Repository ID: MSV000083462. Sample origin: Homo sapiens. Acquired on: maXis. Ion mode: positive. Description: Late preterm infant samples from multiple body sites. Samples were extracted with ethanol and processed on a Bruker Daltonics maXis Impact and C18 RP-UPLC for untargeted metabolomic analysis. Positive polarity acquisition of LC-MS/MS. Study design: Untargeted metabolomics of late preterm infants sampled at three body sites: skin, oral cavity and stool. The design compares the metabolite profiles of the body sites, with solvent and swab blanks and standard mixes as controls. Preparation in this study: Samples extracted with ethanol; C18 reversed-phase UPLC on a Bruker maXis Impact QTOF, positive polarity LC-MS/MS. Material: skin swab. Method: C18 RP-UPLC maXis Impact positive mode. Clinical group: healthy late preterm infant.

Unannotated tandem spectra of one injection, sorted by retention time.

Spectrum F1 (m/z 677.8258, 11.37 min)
- 337.104 <301>
- 365.137 <1000>
- 366.138 <201>
- 380.251 <105>
- 409.269 <113>
- 438.289 <124>
- 447.294 <120>
- 467.306 <158>
- 496.324 <107>
- 563.375 <102>

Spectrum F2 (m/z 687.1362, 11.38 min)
- 389.250 <43>
- 409.268 <65>
- 438.291 <61>
- 447.293 <68>
- 467.308 <64>
- 496.329 <43>
- 563.380 <62>
- 621.417 <56>
- 679.467 <64>
- 687.136 <1000>

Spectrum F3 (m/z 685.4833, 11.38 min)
- 389.249 <888>
- 409.270 <666>
- 438.289 <1000>
- 447.294 <766>
- 467.307 <729>
- 467.806 <611>
- 505.340 <718>
- 563.376 <829>
- 621.420 <861>
- 679.459 <888>

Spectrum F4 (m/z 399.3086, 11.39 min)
- 115.964 <137>
- 397.290 <64>
- 399.308 <1000>

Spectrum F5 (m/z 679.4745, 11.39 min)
- 117.092 <243>
- 337.103 <482>
- 365.137 <1000>
- 366.147 <239>
- 380.246 <168>
- 409.268 <207>
- 438.288 <204>
- 447.294 <247>
- 467.310 <226>
- 496.333 <255>

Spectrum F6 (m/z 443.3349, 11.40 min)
- 179.074 <71>
- 315.094 <49>
- 352.679 <84>
- 389.165 <65>
- 399.238 <45>
- 441.326 <73>
- 443.334 <1000>

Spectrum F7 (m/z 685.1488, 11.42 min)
- 380.245 <741>
- 389.250 <758>
- 409.270 <887>
- 438.286 <1000>
- 447.294 <797>
- 467.310 <747>
- 505.336 <929>
- 563.377 <787>
- 621.419 <791>
- 679.457 <800>

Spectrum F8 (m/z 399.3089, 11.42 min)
- 115.963 <126>
- 116.968 <54>
- 117.960 <51>
- 133.974 <77>
- 397.290 <106>
- 399.307 <1000>

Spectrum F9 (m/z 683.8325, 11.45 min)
- 380.247 <811>
- 409.267 <823>
- 438.288 <1000>
- 447.294 <879>
- 467.310 <815>
- 496.330 <631>
- 505.337 <800>
- 563.379 <618>
- 621.417 <609>
- 679.465 <554>

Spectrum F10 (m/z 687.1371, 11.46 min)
- 389.250 <57>
- 409.267 <58>
- 438.288 <63>
- 447.293 <55>
- 467.311 <57>
- 505.335 <48>
- 563.378 <50>
- 621.418 <49>
- 679.462 <47>
- 687.137 <1000>

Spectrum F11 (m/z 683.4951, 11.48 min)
- 380.246 <716>
- 389.251 <783>
- 409.267 <1000>
- 438.288 <960>
- 447.291 <950>
- 467.305 <739>
- 505.337 <906>
- 563.378 <612>
- 621.421 <709>
- 679.462 <726>

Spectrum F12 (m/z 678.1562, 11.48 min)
- 117.092 <216>
- 337.107 <439>
- 365.136 <1000>
- 380.247 <204>
- 389.251 <233>
- 409.263 <291>
- 438.290 <314>
- 447.292 <222>
- 496.328 <211>
- 505.335 <199>

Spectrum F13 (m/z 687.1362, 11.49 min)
- 409.268 <54>
- 438.289 <68>
- 447.296 <61>
- 467.309 <64>
- 496.330 <54>
- 505.335 <43>
- 563.376 <44>
- 621.419 <49>
- 679.462 <55>
- 687.136 <1000>

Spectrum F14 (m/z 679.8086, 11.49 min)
- 337.106 <431>
- 365.137 <1000>
- 366.140 <209>
- 389.252 <260>
- 409.268 <286>
- 438.287 <328>
- 447.295 <240>
- 467.310 <328>
- 505.333 <226>
- 525.349 <205>

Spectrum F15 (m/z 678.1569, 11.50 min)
- 337.106 <502>
- 365.137 <1000>
- 366.138 <169>
- 389.250 <171>
- 409.266 <252>
- 438.292 <179>
- 447.294 <260>
- 467.311 <258>
- 496.327 <181>
- 496.834 <150>

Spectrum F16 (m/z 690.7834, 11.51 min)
- 686.803 <104>
- 687.136 <958>
- 687.471 <1000>
- 687.803 <608>
- 688.139 <211>
- 688.476 <89>

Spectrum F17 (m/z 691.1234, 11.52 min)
- 687.137 <98>
- 687.471 <1000>
- 687.804 <788>
- 688.141 <381>
- 688.472 <141>

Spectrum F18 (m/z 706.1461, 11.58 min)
- 365.137 <1000>
- 366.139 <259>
- 409.266 <57>
- 467.312 <167>
- 487.327 <49>
- 505.335 <54>
- 525.350 <52>
- 621.411 <63>
- 679.459 <71>
- 706.147 <741>

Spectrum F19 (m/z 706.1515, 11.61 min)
- 365.136 <844>
- 366.143 <138>
- 380.246 <102>
- 437.283 <68>
- 438.294 <111>
- 438.791 <71>
- 612.919 <72>
- 621.409 <77>
- 679.465 <108>
- 706.148 <1000>

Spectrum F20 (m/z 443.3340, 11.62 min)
- 259.032 <101>
- 315.094 <75>
- 389.171 <78>
- 399.237 <82>
- 441.314 <65>
- 443.336 <1000>

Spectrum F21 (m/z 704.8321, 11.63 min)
- 175.133 <106>
- 365.136 <1000>
- 409.270 <102>
- 447.294 <139>
- 467.814 <150>
- 496.331 <132>
- 525.348 <169>
- 554.372 <113>
- 621.409 <100>
- 679.456 <183>

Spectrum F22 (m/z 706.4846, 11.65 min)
- 365.137 <322>
- 366.137 <98>
- 380.247 <82>
- 409.271 <68>
- 438.288 <100>
- 447.295 <65>
- 505.330 <77>
- 621.421 <83>
- 679.465 <75>
- 706.482 <1000>

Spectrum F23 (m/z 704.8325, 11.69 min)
- 117.091 <305>
- 365.134 <1000>
- 409.265 <287>
- 438.287 <417>
- 447.295 <354>
- 467.308 <344>
- 496.331 <322>
- 505.334 <290>
- 621.421 <284>
- 679.463 <355>

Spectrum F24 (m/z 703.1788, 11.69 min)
- 365.136 <1000>
- 389.254 <630>
- 409.268 <818>
- 438.286 <896>
- 447.291 <612>
- 467.308 <735>
- 496.330 <582>
- 505.335 <566>
- 525.351 <573>
- 621.420 <496>

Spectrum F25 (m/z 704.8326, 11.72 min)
- 365.135 <1000>
- 389.253 <525>
- 409.270 <450>
- 438.289 <715>
- 447.294 <550>
- 467.314 <433>
- 496.327 <502>
- 554.373 <351>
- 563.380 <348>
- 679.463 <411>

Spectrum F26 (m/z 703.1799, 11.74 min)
- 365.139 <597>
- 389.249 <604>
- 409.270 <598>
- 438.288 <1000>
- 447.291 <811>
- 467.309 <899>
- 496.327 <737>
- 505.334 <571>
- 563.377 <584>
- 679.466 <637>

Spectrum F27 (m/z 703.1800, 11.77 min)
- 380.249 <724>
- 389.253 <637>
- 409.268 <796>
- 438.286 <995>
- 447.296 <1000>
- 467.308 <887>
- 496.330 <680>
- 505.337 <672>
- 621.419 <681>
- 679.460 <669>

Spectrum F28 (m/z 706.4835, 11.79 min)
- 365.136 <80>
- 380.245 <58>
- 409.270 <63>
- 438.287 <71>
- 447.293 <67>
- 467.308 <52>
- 496.330 <49>
- 563.373 <52>
- 679.463 <49>
- 706.483 <1000>

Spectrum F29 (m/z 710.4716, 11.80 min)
- 365.137 <247>
- 366.141 <62>
- 706.483 <159>
- 706.817 <1000>
- 707.153 <659>
- 707.487 <292>
- 707.823 <119>
- 708.155 <43>

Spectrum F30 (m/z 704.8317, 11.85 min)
- 365.136 <1000>
- 389.251 <564>
- 409.267 <623>
- 438.286 <857>
- 447.293 <655>
- 467.308 <745>
- 505.335 <661>
- 525.348 <495>
- 621.418 <641>
- 679.463 <627>

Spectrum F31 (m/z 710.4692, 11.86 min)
- 365.137 <239>
- 366.140 <46>
- 706.485 <146>
- 706.818 <1000>
- 707.152 <651>
- 707.487 <301>
- 707.825 <104>

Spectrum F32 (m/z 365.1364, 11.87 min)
- 243.099 <115>
- 365.137 <1000>

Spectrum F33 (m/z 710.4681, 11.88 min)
- 365.137 <275>
- 366.139 <54>
- 706.484 <149>
- 706.816 <1000>
- 707.153 <668>
- 707.485 <259>
- 707.821 <93>

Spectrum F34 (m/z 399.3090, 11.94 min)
- 115.963 <157>
- 116.971 <55>
- 133.972 <104>
- 149.991 <76>
- 397.291 <76>
- 399.308 <1000>

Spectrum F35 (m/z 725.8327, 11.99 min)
- 351.229 <48>
- 380.238 <52>
- 409.268 <95>
- 447.295 <49>
- 467.308 <114>
- 496.328 <73>
- 505.331 <52>
- 621.422 <45>
- 679.471 <59>
- 725.831 <1000>

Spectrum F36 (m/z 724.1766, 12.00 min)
- 175.134 <661>
- 247.830 <421>
- 380.237 <532>
- 438.291 <1000>
- 467.306 <502>
- 496.331 <468>
- 505.325 <601>
- 525.349 <738>
- 554.867 <657>
- 563.371 <468>

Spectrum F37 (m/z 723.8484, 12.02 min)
- 313.197 <580>
- 409.260 <670>
- 409.771 <613>
- 438.284 <576>
- 467.310 <509>
- 496.329 <708>
- 505.336 <590>
- 525.357 <1000>
- 526.354 <500>
- 679.464 <703>

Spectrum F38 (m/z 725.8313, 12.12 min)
- 175.134 <16>
- 380.247 <25>
- 409.270 <16>
- 467.311 <13>
- 496.327 <30>
- 525.358 <19>
- 525.857 <12>
- 679.467 <15>
- 724.240 <11>
- 725.832 <1000>

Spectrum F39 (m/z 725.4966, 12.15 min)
- 226.947 <11>
- 380.245 <19>
- 409.267 <14>
- 438.281 <12>
- 438.789 <10>
- 447.292 <9>
- 467.306 <21>
- 496.335 <12>
- 706.488 <13>
- 725.497 <1000>

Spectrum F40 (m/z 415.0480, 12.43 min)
- 105.034 <318>
- 149.060 <1000>
- 150.064 <79>
- 150.983 <110>
- 168.993 <58>
- 195.011 <96>
- 212.986 <124>
- 239.001 <232>
- 265.015 <55>
- 283.026 <292>

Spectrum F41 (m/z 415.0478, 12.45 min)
- 105.033 <268>
- 149.060 <1000>
- 150.064 <144>
- 150.985 <142>
- 168.993 <75>
- 195.011 <103>
- 212.985 <143>
- 230.994 <58>
- 238.999 <240>
- 283.027 <255>
